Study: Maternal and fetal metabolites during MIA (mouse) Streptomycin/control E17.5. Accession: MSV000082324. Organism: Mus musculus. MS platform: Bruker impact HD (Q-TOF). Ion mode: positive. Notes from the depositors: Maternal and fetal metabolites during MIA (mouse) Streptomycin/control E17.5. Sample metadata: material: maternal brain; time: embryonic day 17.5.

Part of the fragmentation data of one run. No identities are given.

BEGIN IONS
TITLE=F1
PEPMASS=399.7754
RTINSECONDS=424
339.226 100
331.214 57
357.232 53
399.772 34
163.018 20
86.094 18
366.181 13
145.018 12
308.301 12
335.247 12
366.701 12
140.963 12
342.237 11
382.898 11
END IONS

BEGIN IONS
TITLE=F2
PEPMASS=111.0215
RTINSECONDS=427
97.010 100
106.015 96
88.007 59
109.022 55
79.019 33
100.014 20
98.007 16
107.012 15
102.033 13
END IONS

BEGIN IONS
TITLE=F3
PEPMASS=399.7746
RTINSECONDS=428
339.221 100
331.214 40
321.205 22
350.384 22
125.004 21
367.954 20
313.208 19
342.948 17
387.785 16
399.781 16
282.275 16
328.123 15
224.099 15
233.128 15
END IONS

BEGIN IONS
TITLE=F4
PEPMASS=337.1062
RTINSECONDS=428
337.105 100
335.223 19
236.068 15
175.152 13
292.067 13
331.058 13
207.180 12
294.141 12
335.257 11
246.961 11
249.105 11
321.210 11
221.134 9
108.094 9
END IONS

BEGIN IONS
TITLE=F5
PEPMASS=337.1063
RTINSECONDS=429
337.108 100
153.123 9
335.262 9
275.273 8
278.254 7
280.935 7
242.999 6
274.868 6
294.185 6
314.907 6
330.711 6
335.217 6
236.144 6
292.161 5
END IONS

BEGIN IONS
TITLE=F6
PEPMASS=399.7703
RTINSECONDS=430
331.211 100
339.225 96
340.226 27
357.235 25
163.017 19
135.099 17
338.282 17
189.073 16
195.123 16
156.146 15
178.970 15
341.230 15
313.389 15
131.000 14
END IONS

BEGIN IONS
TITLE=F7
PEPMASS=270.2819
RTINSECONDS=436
270.285 100
248.157 14
205.828 10
231.037 10
263.940 9
221.119 8
242.194 8
157.083 8
251.201 8
180.980 7
254.981 7
186.943 7
226.900 6
95.084 6
END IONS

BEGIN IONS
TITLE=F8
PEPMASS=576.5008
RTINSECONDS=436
576.502 100
219.177 29
298.313 18
445.797 9
299.311 6
432.745 6
220.143 6
357.229 5
420.326 5
467.560 5
137.138 5
504.338 5
574.491 5
520.150 4
END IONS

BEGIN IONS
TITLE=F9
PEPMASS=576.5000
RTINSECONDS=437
576.502 100
298.310 25
219.176 25
220.178 12
316.329 10
478.350 7
402.344 6
339.216 5
313.211 5
553.088 5
270.296 4
573.420 4
399.777 4
505.354 4
END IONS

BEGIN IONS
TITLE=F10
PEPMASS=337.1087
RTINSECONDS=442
331.216 100
337.109 95
332.217 28
239.236 17
313.204 16
335.222 16
295.209 14
305.817 14
335.135 13
96.089 12
331.256 12
265.184 12
254.894 11
257.258 11
END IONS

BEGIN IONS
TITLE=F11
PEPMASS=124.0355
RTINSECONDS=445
124.038 100
116.970 69
115.968 54
96.041 49
115.950 49
END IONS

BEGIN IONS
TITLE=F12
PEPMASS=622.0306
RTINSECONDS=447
622.027 100
540.007 12
274.092 6
144.095 5
476.012 5
455.995 4
558.013 4
393.991 4
183.954 3
218.059 3
565.849 3
165.163 3
329.956 3
358.199 3
END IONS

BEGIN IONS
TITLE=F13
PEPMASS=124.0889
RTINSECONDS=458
111.994 100
95.086 70
END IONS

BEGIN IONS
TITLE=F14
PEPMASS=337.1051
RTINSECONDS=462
337.103 100
158.036 13
188.972 12
296.059 12
176.994 11
208.892 11
216.940 10
314.700 10
307.959 10
316.843 10
281.097 9
326.915 9
184.890 9
251.925 9
END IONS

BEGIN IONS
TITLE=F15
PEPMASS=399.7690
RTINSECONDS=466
339.223 100
331.218 38
399.772 24
357.242 21
340.238 16
164.042 13
86.093 12
360.748 12
347.106 11
351.781 11
178.161 11
327.781 11
372.921 10
163.020 10
END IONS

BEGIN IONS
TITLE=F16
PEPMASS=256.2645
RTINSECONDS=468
256.268 100
233.902 16
219.037 12
237.148 11
251.897 11
235.034 11
77.004 9
100.076 9
117.087 9
214.874 9
238.993 9
200.144 8
252.905 8
215.876 7
END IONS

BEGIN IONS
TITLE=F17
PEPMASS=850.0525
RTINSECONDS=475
808.009 100
809.021 31
563.961 23
583.422 21
676.015 21
464.737 20
365.058 18
478.355 17
150.119 15
445.276 15
451.967 15
184.076 15
666.729 15
696.263 15
END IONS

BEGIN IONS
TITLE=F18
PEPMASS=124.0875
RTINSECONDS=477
123.056 100
124.089 41
124.058 13
124.039 8
123.081 5
END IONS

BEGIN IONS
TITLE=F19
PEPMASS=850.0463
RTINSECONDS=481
808.001 100
850.049 64
662.617 20
808.989 20
661.603 20
846.558 20
326.951 19
184.079 18
151.099 16
677.997 16
736.034 16
665.557 15
180.899 15
106.076 15
END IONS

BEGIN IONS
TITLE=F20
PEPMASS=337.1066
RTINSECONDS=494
337.105 100
315.879 17
87.046 17
137.140 12
307.266 11
148.087 11
233.035 10
299.961 10
260.220 9
315.286 9
116.986 8
209.089 8
335.196 8
123.058 8
END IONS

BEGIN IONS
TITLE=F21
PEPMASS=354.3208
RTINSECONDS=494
354.323 100
331.303 71
117.074 20
313.294 18
101.047 16
312.293 16
279.238 15
332.290 15
352.344 15
147.087 14
333.828 13
79.019 12
276.906 12
308.880 12
END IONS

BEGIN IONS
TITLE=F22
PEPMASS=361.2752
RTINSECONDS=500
361.274 100
177.088 10
349.416 8
256.181 8
190.900 6
359.249 6
163.075 6
339.060 6
356.900 6
296.956 5
77.005 5
305.174 4
312.867 4
315.181 4
END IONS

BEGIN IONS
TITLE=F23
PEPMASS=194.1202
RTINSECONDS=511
194.120 100
188.024 14
83.930 8
105.070 8
END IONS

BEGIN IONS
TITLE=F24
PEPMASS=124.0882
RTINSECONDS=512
124.088 100
116.964 12
84.959 8
80.047 7
118.863 4
END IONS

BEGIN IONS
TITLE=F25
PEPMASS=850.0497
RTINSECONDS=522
808.007 100
850.053 46
184.073 29
675.991 25
563.970 18
635.977 11
627.993 11
779.283 10
435.992 10
627.533 9
846.519 9
498.376 8
248.924 8
461.999 8
END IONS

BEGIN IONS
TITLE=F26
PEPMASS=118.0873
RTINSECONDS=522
118.087 100
97.950 3
END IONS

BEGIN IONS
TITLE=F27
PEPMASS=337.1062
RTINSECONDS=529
337.108 100
298.324 11
335.164 8
184.075 7
335.224 6
265.277 6
294.907 5
86.095 5
183.029 5
311.206 5
208.996 4
315.185 4
279.231 4
228.238 4
END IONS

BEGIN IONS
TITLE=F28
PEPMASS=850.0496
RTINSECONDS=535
808.002 100
184.074 47
675.976 30
543.966 28
850.042 16
809.000 14
848.546 13
846.563 13
847.451 12
343.127 12
473.786 12
214.952 12
696.030 12
551.511 11
END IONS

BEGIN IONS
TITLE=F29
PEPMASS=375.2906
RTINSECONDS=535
375.287 100
209.910 9
116.972 7
203.988 7
351.263 7
287.174 7
317.953 7
373.755 7
200.110 7
314.934 6
349.929 6
184.144 6
109.093 5
334.300 5
END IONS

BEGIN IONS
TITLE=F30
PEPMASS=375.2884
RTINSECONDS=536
375.290 100
262.886 11
280.857 9
366.693 9
136.065 8
202.048 8
328.856 8
317.286 7
373.253 6
169.950 6
END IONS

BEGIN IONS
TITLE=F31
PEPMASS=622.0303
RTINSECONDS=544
622.030 100
619.362 11
477.983 9
413.987 5
540.006 5
393.977 4
558.018 4
87.047 4
248.918 4
269.937 4
247.936 4
455.993 3
191.139 3
311.010 3
END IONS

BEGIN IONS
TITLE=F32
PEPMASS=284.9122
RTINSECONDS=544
262.895 100
279.911 76
115.966 72
163.153 72
210.891 65
95.079 61
242.282 61
230.861 57
85.104 54
245.859 50
268.314 50
116.973 48
234.905 48
257.894 48
END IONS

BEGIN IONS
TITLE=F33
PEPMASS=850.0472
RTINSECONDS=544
807.999 100
850.039 25
807.950 18
184.074 11
846.636 11
848.504 9
305.983 9
847.631 9
373.004 8
448.497 8
847.552 8
782.607 8
319.124 7
531.290 7
END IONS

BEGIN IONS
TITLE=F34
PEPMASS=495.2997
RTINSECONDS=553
495.301 100
163.025 4
468.231 4
472.269 3
313.216 3
382.811 3
328.193 3
275.888 3
432.233 3
184.076 3
246.810 2
480.706 2
203.133 2
238.785 2
END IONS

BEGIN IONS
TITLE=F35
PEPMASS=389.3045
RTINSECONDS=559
389.308 100
387.207 23
149.026 11
387.177 11
370.262 10
86.096 9
119.032 9
249.985 8
176.959 7
185.018 7
329.202 6
219.000 6
152.159 6
160.986 6
END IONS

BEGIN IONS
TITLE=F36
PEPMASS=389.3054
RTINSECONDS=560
389.303 100
387.197 26
364.811 12
149.027 10
163.959 8
162.896 7
271.125 7
99.116 6
279.272 6
316.927 6
353.274 6
371.311 6
313.326 5
323.983 5
END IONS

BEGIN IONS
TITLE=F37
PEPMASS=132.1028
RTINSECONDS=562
132.105 100
111.022 90
86.096 68
109.021 42
112.017 35
88.004 33
100.010 31
120.024 30
121.969 24
97.016 23
118.027 18
110.023 17
89.003 16
113.021 16
END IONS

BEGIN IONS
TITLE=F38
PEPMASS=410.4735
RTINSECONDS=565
410.475 100
257.086 7
165.098 6
219.011 5
328.184 5
184.073 5
189.001 5
340.771 5
310.302 5
219.032 4
380.206 4
132.997 4
376.354 4
194.192 4
END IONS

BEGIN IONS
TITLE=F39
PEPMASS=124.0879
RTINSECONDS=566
124.087 100
101.946 7
END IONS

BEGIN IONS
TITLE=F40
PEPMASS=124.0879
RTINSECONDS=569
124.090 100
115.963 7
END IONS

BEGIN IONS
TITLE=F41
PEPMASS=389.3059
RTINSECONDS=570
389.305 100
387.199 14
317.998 2
341.284 2
387.755 2
156.998 2
187.987 2
225.022 2
327.102 2
379.874 2
386.292 2
149.015 2
371.316 2
387.264 2
END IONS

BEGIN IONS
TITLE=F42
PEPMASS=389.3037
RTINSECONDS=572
389.308 100
387.203 8
387.280 6
331.219 6
329.084 4
366.359 4
335.144 3
337.739 3
121.031 3
118.920 3
155.138 3
216.886 2
340.784 2
341.198 2
END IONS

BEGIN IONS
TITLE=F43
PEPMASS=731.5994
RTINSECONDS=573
184.075 100
731.605 8
185.078 7
125.003 4
339.292 3
364.269 2
589.551 2
END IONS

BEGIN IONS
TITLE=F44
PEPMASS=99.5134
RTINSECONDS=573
97.013 100
93.004 40
88.004 26
88.016 16
END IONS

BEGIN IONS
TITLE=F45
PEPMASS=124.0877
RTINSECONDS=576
124.087 100
116.971 5
END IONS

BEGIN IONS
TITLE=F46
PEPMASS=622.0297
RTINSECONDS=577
622.029 100
540.002 11
619.371 9
477.989 6
455.983 6
269.945 6
287.954 5
393.975 4
620.366 4
245.937 4
289.949 4
347.978 4
175.867 4
558.021 4
END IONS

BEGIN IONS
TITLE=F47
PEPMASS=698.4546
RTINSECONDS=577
698.449 100
695.973 25
87.043 14
696.479 13
675.943 7
696.231 7
203.127 6
647.399 5
696.435 5
229.141 4
86.099 4
559.015 4
81.037 4
104.110 4
END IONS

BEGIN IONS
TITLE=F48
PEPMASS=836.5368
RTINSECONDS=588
184.075 100
651.541 87
836.542 49
652.534 41
834.589 31
653.549 23
655.564 20
695.500 14
834.628 14
654.552 12
354.327 10
733.554 10
283.024 9
551.534 9
END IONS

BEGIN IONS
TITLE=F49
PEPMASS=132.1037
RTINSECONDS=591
97.012 100
132.102 70
116.973 52
109.021 45
100.015 39
86.097 29
115.964 29
120.032 29
88.011 22
98.007 20
101.014 18
111.023 17
106.016 15
121.970 13
END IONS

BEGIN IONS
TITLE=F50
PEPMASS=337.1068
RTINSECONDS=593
337.107 100
335.226 16
298.307 15
79.052 11
96.081 9
247.244 9
296.325 8
300.817 8
203.086 7
238.159 6
269.905 6
END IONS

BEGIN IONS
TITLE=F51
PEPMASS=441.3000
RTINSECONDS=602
441.302 100
339.193 17
171.127 15
331.225 13
157.020 13
121.104 12
154.981 12
439.265 12
430.784 12
369.164 11
422.383 11
238.914 10
177.992 10
199.069 10
END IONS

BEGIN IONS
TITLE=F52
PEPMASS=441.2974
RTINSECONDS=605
441.303 100
125.002 15
372.207 15
189.007 14
174.992 14
357.190 14
163.016 13
126.030 12
162.987 10
317.028 10
339.182 10
185.006 9
205.004 9
343.805 9
END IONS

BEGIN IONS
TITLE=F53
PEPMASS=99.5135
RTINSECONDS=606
97.011 100
88.004 62
92.010 56
78.998 43
74.935 32
98.009 29
END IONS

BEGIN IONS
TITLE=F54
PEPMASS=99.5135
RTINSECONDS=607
99.513 100
97.011 93
88.003 87
96.989 29
88.508 17
END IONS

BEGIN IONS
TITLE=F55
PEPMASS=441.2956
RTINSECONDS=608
441.298 100
359.198 11
188.165 11
288.782 8
298.246 8
411.933 8
235.108 8
255.082 8
257.100 7
212.246 6
74.937 6
427.348 6
151.134 6
316.125 6
END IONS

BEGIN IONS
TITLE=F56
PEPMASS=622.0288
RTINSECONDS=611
622.031 100
619.373 12
455.986 10
540.011 10
245.937 8
477.987 8
267.945 8
413.973 7
351.955 7
620.352 7
475.998 6
619.415 5
204.970 5
411.984 4
END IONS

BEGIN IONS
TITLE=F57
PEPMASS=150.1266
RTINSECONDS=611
150.130 100
104.054 16
91.056 15
131.050 12
84.052 5
END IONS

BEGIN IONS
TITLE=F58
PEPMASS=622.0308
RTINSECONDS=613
622.030 100
619.374 19
540.010 12
393.972 7
620.362 7
331.956 6
541.004 6
292.921 5
245.942 5
475.995 5
618.442 5
191.981 4
414.969 4
265.952 4
END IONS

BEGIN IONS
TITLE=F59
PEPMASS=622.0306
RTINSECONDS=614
622.029 100
619.368 11
540.010 10
413.981 9
620.377 4
558.012 4
329.957 4
393.965 4
289.946 3
184.975 3
620.513 3
287.941 3
313.022 3
402.092 3
END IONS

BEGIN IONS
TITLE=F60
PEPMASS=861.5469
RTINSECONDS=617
527.299 100
415.179 92
471.240 87
163.112 59
693.367 59
416.176 57
528.306 42
184.076 35
731.416 30
208.001 29
723.544 28
694.373 26
472.234 26
749.425 26
END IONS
